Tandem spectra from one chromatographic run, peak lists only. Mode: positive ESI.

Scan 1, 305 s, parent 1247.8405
LARGE, > 30 %: 431.2719
MEDIUM, 10–30 %: 840.5647, 839.5494, 432.2785, 429.2609, 373.2708
SMALL, ≤ 10 %: 837.5335, 433.2737, 432.2192, 431.1876, 430.2618, 426.3145, 417.1500, 391.2812, 377.2656, 375.2738, 374.2782, 373.1944, 371.2601, 355.2604, 295.2229, 283.1257

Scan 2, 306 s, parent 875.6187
LARGE, > 30 %: 431.3109, 413.3019, 355.2592
MEDIUM, 10–30 %: 432.3171, 414.3033, 395.2915, 373.2726, 345.1555
SMALL, ≤ 10 %: 512.2714, 483.2204, 449.3070, 446.2256, 433.3139, 432.2697, 300.1429, 271.1772, 263.1386, 255.2122, 244.1275, 132.1003, 132.0782, 123.1183

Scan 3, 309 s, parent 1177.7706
LARGE, > 30 %: 279.2299
MEDIUM, 10–30 %: 391.2818, 373.2702, 280.2325
SMALL, ≤ 10 %: 392.2853, 374.2795, 356.2685, 355.2629, 281.2305, 279.1782

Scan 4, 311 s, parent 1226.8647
LARGE, > 30 %: 818.5800, 817.5771, 391.2810
MEDIUM, 10–30 %: 819.5829, 373.2708
SMALL, ≤ 10 %: 820.5875, 799.5664, 392.2840, 374.2728, 355.2602

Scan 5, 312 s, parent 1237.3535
LARGE, > 30 %: 839.5565, 818.5849, 817.5745, 426.3211, 391.2843
MEDIUM, 10–30 %: 840.5594, 819.5763, 431.2713, 427.3189, 392.2837, 374.2787, 373.2660
SMALL, ≤ 10 %: 841.5490, 840.4777, 839.4797, 836.6012, 834.5672, 817.4982, 491.3042, 422.1915, 410.2856, 407.2791

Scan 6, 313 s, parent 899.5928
LARGE, > 30 %: 491.3085, 473.2981
MEDIUM, 10–30 %: 492.3114, 474.2981
SMALL, ≤ 10 %: 493.3216, 492.2522, 475.3420, 473.2060, 456.2946, 455.2919, 435.2484, 429.3000, 429.2643, 428.2758, 423.2604, 391.2861, 379.2971, 373.2619, 356.2562, 255.1684, 245.1542, 182.0762

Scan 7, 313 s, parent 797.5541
LARGE, > 30 %: 391.2777, 373.2696, 371.2525, 355.2591, 353.2391
MEDIUM, 10–30 %: 389.2598, 372.2529, 354.2457, 337.2426, 335.2363
SMALL, ≤ 10 %: 392.2762, 391.2060, 390.1978, 387.1957, 386.1964, 377.2770, 356.2576, 343.2691, 293.2029, 261.1882, 257.1472, 253.1611

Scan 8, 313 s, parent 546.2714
LARGE, > 30 %: 466.3115, 305.2075, 123.0436
MEDIUM, 10–30 %: 467.3170, 407.2359, 306.2151, 277.2104, 144.0999, 85.0282
SMALL, ≤ 10 %: 468.3180, 466.2115, 408.2421, 407.1770, 371.2207, 330.2080, 323.2226, 278.2202, 175.0715, 170.0455, 163.0743, 149.0560, 140.1053

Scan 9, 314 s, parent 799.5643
LARGE, > 30 %: 392.2843, 391.2794, 373.2728, 371.2550, 356.2634, 355.2581, 353.2384
MEDIUM, 10–30 %: 395.2794, 391.1963, 389.2671, 374.2785, 372.2646, 355.2185, 341.2469, 337.2448, 293.2138, 279.2252, 277.2147, 199.1434, 177.0498, 149.0922, 107.0818

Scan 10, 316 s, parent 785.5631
LARGE, > 30 %: 379.2921, 361.2813
MEDIUM, 10–30 %: 380.2949
SMALL, ≤ 10 %: 381.2983, 362.2820, 344.2563, 279.2306, 273.1794

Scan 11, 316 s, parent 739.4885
LARGE, > 30 %: 379.2932, 361.2820
MEDIUM, 10–30 %: 380.2975, 362.2867, 344.2522
SMALL, ≤ 10 %: 737.4576, 447.2435, 431.2125, 381.2992, 379.2204, 363.2871, 353.2429, 333.2038, 293.1982, 290.2078, 279.2303, 273.1767, 250.0992, 245.1888, 201.1204, 144.0889, 109.1028

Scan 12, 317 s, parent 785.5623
LARGE, > 30 %: 379.2916, 361.2815
MEDIUM, 10–30 %: 380.2950, 362.2857
SMALL, ≤ 10 %: 365.3148, 344.2551, 290.2070, 279.2267, 273.1839

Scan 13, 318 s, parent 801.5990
LARGE, > 30 %: 379.2924, 361.2806
MEDIUM, 10–30 %: 380.2962, 373.2719, 362.2844, 355.2586
SMALL, ≤ 10 %: 395.2852, 392.2826, 391.2793, 383.3244, 381.2997, 379.2386, 374.2749, 365.3173, 363.2947, 356.2639, 344.2535, 337.2484, 290.2130, 277.2166, 229.1636, 141.0818

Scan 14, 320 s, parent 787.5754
LARGE, > 30 %: 380.2971, 379.2924, 361.2845
MEDIUM, 10–30 %: 373.2682, 362.2855, 279.2314
SMALL, ≤ 10 %: 431.2751, 381.2959, 380.2340, 379.2138, 365.3106, 355.2600, 344.2517, 319.2232, 302.2119, 301.2088, 280.2353, 279.1940, 263.1303, 209.1519, 185.1327, 105.0710

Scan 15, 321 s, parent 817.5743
LARGE, > 30 %: 373.2700, 355.2599
MEDIUM, 10–30 %: 407.2755, 374.2730, 356.2626
SMALL, ≤ 10 %: 408.2779, 391.2815, 389.2646, 375.2786, 371.2546, 357.2673, 354.2471, 353.2440, 337.2508, 247.1670, 159.1168

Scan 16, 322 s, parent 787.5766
LARGE, > 30 %: 380.2977, 379.2930, 361.2808
MEDIUM, 10–30 %: 373.2701, 355.2542, 301.2074, 279.2269
SMALL, ≤ 10 %: 381.2567, 379.2343, 379.1999, 377.2269, 377.1947, 374.2728, 365.3117, 362.3015, 362.2768, 356.2642, 273.1785, 263.1370, 181.1172, 177.0495, 85.0296

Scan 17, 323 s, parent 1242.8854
LARGE, > 30 %: 834.6084, 818.5820, 817.5792, 431.2741, 426.3205
MEDIUM, 10–30 %: 839.5574, 835.6042, 819.5860, 432.2784, 429.2561, 427.3242, 373.2683
SMALL, ≤ 10 %: 837.5414, 835.5278, 820.5773, 428.3320, 424.2998, 423.2709, 391.2774, 389.2692, 374.2775, 355.2623

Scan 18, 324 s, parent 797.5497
LARGE, > 30 %: 373.2708, 355.2601
MEDIUM, 10–30 %: 389.2656, 374.2733, 356.2640, 353.2411
SMALL, ≤ 10 %: 391.2829, 390.2670, 375.3079, 375.2722, 372.2541, 371.2539, 357.2751, 354.2466, 351.2519, 337.2427, 335.2279, 277.2070, 245.1522, 213.1595, 207.1373, 126.0205

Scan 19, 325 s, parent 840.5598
LARGE, > 30 %: 431.2706
MEDIUM, 10–30 %: 432.2764, 429.2516
SMALL, ≤ 10 %: 449.2807, 434.2608, 433.2784, 432.2302, 430.2596, 428.2375, 378.2002, 375.2697, 374.2698, 373.2748, 360.1943, 357.2673, 355.2585, 265.1179, 247.1019, 177.0519

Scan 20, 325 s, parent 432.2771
LARGE, > 30 %: 432.2740, 430.2623, 389.2664, 318.1742, 309.1874, 296.2570, 255.1649, 215.1091, 213.1627, 173.1316, 163.1097, 145.1045, 134.0252, 133.1027, 107.0843, 105.0667, 95.0842, 93.0701, 88.0233
MEDIUM, 10–30 %: 355.1693, 208.1014, 157.1012

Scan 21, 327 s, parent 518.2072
LARGE, > 30 %: 393.1226
MEDIUM, 10–30 %: 516.3350, 515.3336, 394.1315, 214.0347, 179.0904
SMALL, ≤ 10 %: 467.2624, 449.2467, 431.2434, 395.1283, 375.1145, 230.0611, 228.0436, 181.0853, 168.1031, 166.0845, 164.0716, 157.0968, 136.0735, 134.0968, 129.1000, 116.0690

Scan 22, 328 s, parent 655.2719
LARGE, > 30 %: 655.2721
SMALL, ≤ 10 %: 596.2537, 388.1946, 381.0381, 373.2751, 355.2578, 353.2467, 307.1863, 295.2153, 245.1415, 243.1538, 239.1675, 237.1540, 214.1065, 207.1394, 202.0806, 201.1647, 177.0535, 165.0510, 116.0651, 110.0680, 97.1010

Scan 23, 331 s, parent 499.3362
LARGE, > 30 %: 499.3362
SMALL, ≤ 10 %: 497.3220, 497.2867, 481.3205, 333.2439, 295.1608, 293.2079, 271.1783, 265.1572, 259.1273, 256.1291, 223.1058, 209.1139, 208.0560, 197.0873, 187.1279, 177.1284, 162.0573, 145.1094, 133.0972, 120.0794, 116.0688

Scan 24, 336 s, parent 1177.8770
LARGE, > 30 %: 357.2762
MEDIUM, 10–30 %: 375.2846, 358.2789
SMALL, ≤ 10 %: 786.5862, 785.5930, 376.2942, 359.2840

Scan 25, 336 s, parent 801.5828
LARGE, > 30 %: 373.2728, 357.2758, 355.2610
MEDIUM, 10–30 %: 409.2895, 391.2802, 374.2758, 358.2804, 356.2630
SMALL, ≤ 10 %: 431.2762, 409.2494, 407.2737, 375.2824, 363.2968, 359.2773, 353.2433, 343.2613, 339.2682, 337.2458, 221.1538, 189.1624, 161.1311, 135.1183

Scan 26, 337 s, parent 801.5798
LARGE, > 30 %: 391.2778, 373.2691, 357.2751, 355.2576
MEDIUM, 10–30 %: 381.3045, 374.2776, 364.3038, 363.3014, 358.2761, 356.2618, 337.2508, 221.1518, 161.1336
SMALL, ≤ 10 %: 413.2723, 409.2928, 389.2695, 382.3132, 375.2821, 353.2397, 215.1794, 207.1356, 185.1317

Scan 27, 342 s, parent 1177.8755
LARGE, > 30 %: 375.2859, 357.2744
MEDIUM, 10–30 %: 376.2907, 358.2788, 293.2452
SMALL, ≤ 10 %: 786.5732, 785.5872, 397.1943, 393.2930, 392.2419, 391.2778, 377.2949, 375.2190, 359.2853, 333.2359, 315.2262, 294.2424

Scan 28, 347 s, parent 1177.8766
LARGE, > 30 %: 375.2857, 357.2758
MEDIUM, 10–30 %: 376.2883, 358.2785
SMALL, ≤ 10 %: 785.5903, 750.5658, 749.5709, 397.1999, 393.2990, 377.2926, 359.2841, 339.2603, 333.2345, 315.2258, 293.2448

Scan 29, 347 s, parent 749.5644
LARGE, > 30 %: 357.2768
MEDIUM, 10–30 %: 358.2820, 293.2446
SMALL, ≤ 10 %: 359.2754, 357.1934, 353.1995, 339.2647, 294.2494, 279.2331, 263.1951, 261.2189, 261.1809, 243.2097, 229.1902, 223.1675, 215.1822, 195.1445, 175.1470, 149.1320, 147.1119, 137.1319, 135.1138

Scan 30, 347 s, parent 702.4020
LARGE, > 30 %: 333.1784
MEDIUM, 10–30 %: 474.2590, 334.1833, 287.1721
SMALL, ≤ 10 %: 700.3974, 589.3370, 587.3356, 475.2622, 446.3000, 446.2457, 430.2077, 337.2302, 335.1838, 308.1878, 299.1330, 277.2195, 229.1503, 215.1362, 214.1445, 211.1412, 180.0984, 116.0689

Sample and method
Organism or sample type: Mus musculus
MS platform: maXis
Study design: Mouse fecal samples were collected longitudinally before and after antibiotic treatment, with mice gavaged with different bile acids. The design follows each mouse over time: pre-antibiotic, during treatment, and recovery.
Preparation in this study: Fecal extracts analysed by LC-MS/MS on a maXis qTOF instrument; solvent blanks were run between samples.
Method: maXis qTOF, LC-MS/MS
Time: before antibiotics
Material: feces
Treatment: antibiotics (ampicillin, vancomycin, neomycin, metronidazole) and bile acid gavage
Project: Antibiotic Mice Gavage Fecal Longitudinal Study
Repository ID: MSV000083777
